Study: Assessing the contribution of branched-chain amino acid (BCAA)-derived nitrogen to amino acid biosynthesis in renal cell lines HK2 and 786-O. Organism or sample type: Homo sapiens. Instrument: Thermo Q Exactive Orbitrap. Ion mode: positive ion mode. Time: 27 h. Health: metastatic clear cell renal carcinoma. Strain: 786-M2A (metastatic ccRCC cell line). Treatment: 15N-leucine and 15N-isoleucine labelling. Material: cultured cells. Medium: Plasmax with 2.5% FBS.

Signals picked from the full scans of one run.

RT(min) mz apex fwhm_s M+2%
16.77 165.067 1.0e5 187 -
16.82 217.106 8.8e5 397 -
16.82 332.998 4.4e5 399 -
16.82 170.117 1.9e5 204 -
16.82 372.065 1.9e5 87 -
16.82 617.820 1.0e5 23 -
16.84 709.790 1.1e5 13 -
16.84 167.012 8.9e4 149 -
16.86 156.101 1.2e5 199 -
16.86 166.046 9.9e4 162 -
16.88 124.096 9.0e4 165 -
16.90 88.112 3.9e5 375 -
16.92 177.112 1.2e5 205 -
16.97 253.179 2.7e5 205 -
16.99 143.039 4.0e5 104 -
16.99 151.111 1.2e5 207 -
16.99 130.966 1.0e5 125 -
16.99 326.987 8.7e4 190 -
17.01 137.071 8.7e5 5 -
17.01 132.076 6.6e5 6 -
17.01 162.112 3.2e5 12 -
17.01 174.992 2.9e5 375 -
17.01 332.278 1.8e5 107 -
17.01 109.064 1.0e5 195 -
17.05 236.112 4.3e5 287 -
17.08 136.075 1.1e6 69 -
17.08 147.168 7.0e5 205 -
17.08 622.065 9.8e4 9 -
17.10 223.050 1.3e5 177 -
17.10 176.989 9.0e4 156 -
17.12 159.065 2.0e5 200 -
17.12 115.075 1.3e5 200 -
17.12 618.569 9.9e4 9 -
17.12 618.197 8.5e4 8 -
17.14 183.101 1.1e5 195 -
17.14 304.265 8.6e4 23 -
17.18 207.158 1.8e5 199 -
17.18 187.999 8.6e4 138 -
17.20 102.127 7.0e5 457 -
17.20 136.112 5.3e5 410 -
17.20 177.054 3.5e5 215 -
17.20 160.180 2.4e5 206 -
17.20 119.039 1.1e5 51 -
17.23 98.984 1.0e6 28 -
17.23 250.050 8.1e5 22 10
17.23 252.996 7.8e5 403 -
17.23 172.133 1.3e5 350 -
17.23 709.931 1.2e5 19 -
17.23 220.177 1.1e5 182 -
17.23 325.176 1.0e5 53 -
17.23 244.154 9.5e4 178 -
17.23 327.027 8.7e4 9 -
17.25 232.040 1.1e5 21 -
17.25 289.227 9.3e4 193 -
17.25 304.229 8.9e4 177 -
17.27 335.156 9.4e4 56 -
17.29 275.103 9.8e4 29 -
17.31 121.966 1.3e5 122 -
17.31 122.006 9.9e4 15 -
17.33 136.949 6.9e5 16 -
17.33 137.983 6.0e5 20 -
17.33 203.955 5.8e5 13 -
17.33 96.957 4.6e5 11 -
17.33 296.050 2.9e5 9 -
17.33 236.072 2.0e5 10 -
17.33 316.187 1.9e5 45 -
17.33 120.972 1.5e5 8 -
17.33 177.976 1.1e5 6 -
17.33 206.943 1.0e5 7 -
17.33 262.123 9.2e4 72 -
17.33 243.947 8.6e4 7 -
17.35 162.928 7.9e5 42 -
17.35 142.948 5.4e5 13 -
17.35 166.974 4.9e5 16 -
17.35 140.971 3.2e5 20 -
17.35 173.078 2.3e5 9 -
17.35 243.119 2.0e5 9 -
17.35 257.135 1.8e5 14 -
17.35 208.001 1.1e5 9 -
17.37 128.937 1.0e6 5 -
17.37 98.984 5.8e5 9 -
17.37 256.058 4.8e5 16 -
17.37 186.943 3.6e5 9 -
17.37 239.088 2.8e5 14 -
17.37 252.024 2.7e5 10 -
17.37 180.963 2.7e5 18 -
17.37 199.093 2.1e5 11 -
17.37 204.922 1.8e5 13 -
17.37 352.874 1.6e5 11 -
17.37 484.894 1.4e5 19 -
17.37 168.921 1.3e5 8 -
17.37 259.150 9.6e4 13 -
17.39 215.125 8.4e5 56 -
17.39 164.929 7.0e5 29 -
17.39 348.989 6.4e5 22 -
17.39 273.166 3.6e5 16 -
17.39 235.080 3.1e5 19 -
17.39 152.948 2.8e5 20 -
17.39 226.936 2.6e5 11 -
17.39 253.058 2.6e5 15 -
17.39 292.907 2.2e5 9 -
17.39 154.946 1.3e5 7 -
17.41 106.971 1.1e6 8 -
17.41 128.945 7.3e5 20 -
17.41 226.904 5.9e5 24 -
17.41 128.962 5.2e5 23 -
17.41 266.896 3.5e5 9 -
17.41 168.937 3.0e5 10 -
17.41 350.229 2.3e5 15 -
17.41 213.145 2.3e5 11 -
17.41 128.933 2.2e5 9 -
17.41 334.864 1.9e5 6 -
17.41 104.992 1.9e5 22 -
17.41 332.867 1.6e5 17 -
17.43 308.885 1.0e6 23 -
17.43 374.856 6.4e5 19 -
17.43 414.848 4.5e5 22 -
17.43 510.849 1.9e5 17 -
17.43 440.827 1.8e5 8 -
17.43 147.998 1.7e5 27 -
17.43 554.813 1.7e5 11 -
17.43 357.907 1.7e5 13 -
17.43 348.877 1.1e5 13 -
17.46 157.083 1.1e6 28 -
17.46 425.866 6.3e5 17 -
17.46 227.124 5.2e5 19 -
17.46 590.855 4.8e5 10 -
17.46 242.913 4.8e5 22 -
17.46 128.977 3.8e5 6 -
17.46 253.931 3.4e5 19 -
17.46 634.817 3.4e5 10 -
17.46 359.895 2.4e5 13 -
17.46 236.932 2.1e5 13 -
17.46 168.967 1.9e5 13 -
17.46 286.927 1.9e5 10 -
17.46 234.819 1.6e5 17 -
17.46 234.877 1.5e5 9 -
17.46 127.969 9.8e4 17 -
17.48 106.971 1.1e6 18 -
17.48 727.818 8.4e5 10 -
17.48 128.964 7.6e5 10 -
17.48 234.907 5.5e5 15 -
17.48 581.836 4.5e5 10 -
17.48 186.911 4.4e5 24 -
17.48 274.897 4.4e5 15 -
17.48 234.933 3.1e5 18 -
17.48 229.140 2.7e5 11 -
17.48 234.956 2.7e5 14 -
17.48 615.812 2.7e5 10 -
17.48 142.966 2.7e5 15 -
17.48 583.808 2.7e5 8 -
17.48 442.874 2.5e5 12 -
17.48 250.948 2.4e5 6 -
17.48 251.943 2.1e5 14 -
17.48 253.961 1.3e5 9 -
17.48 356.912 1.2e5 19 -
17.48 528.853 1.1e5 10 -
17.48 586.784 1.1e5 18 -
17.48 572.819 9.5e4 8 -
17.48 84.963 9.3e4 11 -
17.48 179.065 9.2e4 10 -
17.50 169.979 1.2e6 22 -
17.50 128.913 1.0e6 17 -
17.50 643.836 9.6e5 9 -
17.50 102.974 8.8e5 14 -
17.50 209.972 6.3e5 20 -
17.50 105.042 5.9e5 19 -
17.50 274.894 5.8e5 15 -
17.50 707.809 4.4e5 9 -
17.50 186.956 4.1e5 19 -
17.50 317.915 3.9e5 13 -
17.50 747.827 3.5e5 9 -
17.50 480.820 2.8e5 11 -
17.50 254.932 2.4e5 14 -
17.50 211.951 2.2e5 15 -
17.50 717.329 2.1e5 9 -
17.50 675.338 1.2e5 13 -
17.52 685.827 1.2e6 11 -
17.52 674.836 7.4e5 11 -
17.52 623.827 7.2e5 9 -
17.52 698.763 6.9e5 13 -
17.52 696.818 6.3e5 10 -
17.52 350.986 6.3e5 23 -
17.52 665.818 5.7e5 10 -
17.52 539.845 3.9e5 10 -
17.52 546.792 3.8e5 11 -
17.52 292.920 3.6e5 13 -
17.52 663.845 3.4e5 10 -
17.52 426.867 3.3e5 11 -
17.52 705.835 3.2e5 12 -
17.52 541.817 3.0e5 13 -
17.52 645.809 2.7e5 8 -
17.52 145.980 2.3e5 13 -
17.52 621.854 2.3e5 6 -
17.52 718.800 2.2e5 13 -
17.52 454.841 2.2e5 6 -
17.52 342.895 1.7e5 15 -
17.52 667.790 1.3e5 10 -
17.52 561.826 1.2e5 9 -
17.52 687.799 1.1e5 10 -
